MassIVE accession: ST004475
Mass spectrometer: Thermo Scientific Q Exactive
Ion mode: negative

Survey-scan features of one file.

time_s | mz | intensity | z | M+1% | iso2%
358 | 686.017 | 6.4e5 | - | - | -
358 | 985.008 | 4.2e5 | - | - | -
358 | 509.021 | 7.4e5 | - | - | -
358 | 282.057 | 6.4e5 | - | - | -
359 | 141.036 | 9.8e5 | - | - | -
359 | 656.996 | 8.4e5 | - | - | -
359 | 492.990 | 7.0e5 | 1 | 16 | -
359 | 143.991 | 1.2e6 | - | - | -
359 | 574.993 | 1.0e6 | 1 | 22 | -
359 | 903.005 | 6.6e5 | - | - | -
359 | 364.060 | 5.3e5 | - | - | -
359 | 124.002 | 4.0e5 | - | - | -
360 | 89.024 | 4.7e5 | - | - | -
360 | 83.025 | 4.6e5 | - | - | -
360 | 345.015 | 2.9e6 | 1 | 9 | -
360 | 427.018 | 1.4e6 | - | - | -
360 | 410.987 | 7.8e5 | - | - | -
360 | 141.041 | 5.3e5 | - | - | -
360 | 697.997 | 4.3e5 | - | - | -
361 | 200.054 | 3.1e6 | 1 | 8 | -
361 | 263.012 | 2.0e6 | 1 | 8 | -
361 | 119.017 | 8.6e5 | - | - | -
361 | 99.006 | 8.5e5 | - | - | -
362 | 141.070 | 7.2e6 | 1 | 5 | 2
362 | 143.991 | 1.4e6 | - | - | -
363 | 181.009 | 1.5e6 | 1 | 3 | -
363 | 223.126 | 9.3e5 | - | - | -
363 | 138.988 | 3.8e5 | - | - | -
364 | 222.914 | 7.9e5 | - | - | -
364 | 304.854 | 5.4e5 | - | - | -
365 | 119.017 | 1.5e6 | - | - | -
366 | 140.963 | 7.5e6 | - | - | -
366 | 99.006 | 9.2e5 | - | - | -
366 | 74.024 | 5.0e5 | - | - | -
366 | 389.291 | 4.2e5 | - | - | -
367 | 105.989 | 5.2e5 | - | - | -
367 | 299.006 | 4.9e5 | - | - | -
367 | 126.905 | 4.4e5 | - | - | -
367 | 99.007 | 8.7e5 | - | - | -
368 | 105.017 | 4.1e5 | - | - | -
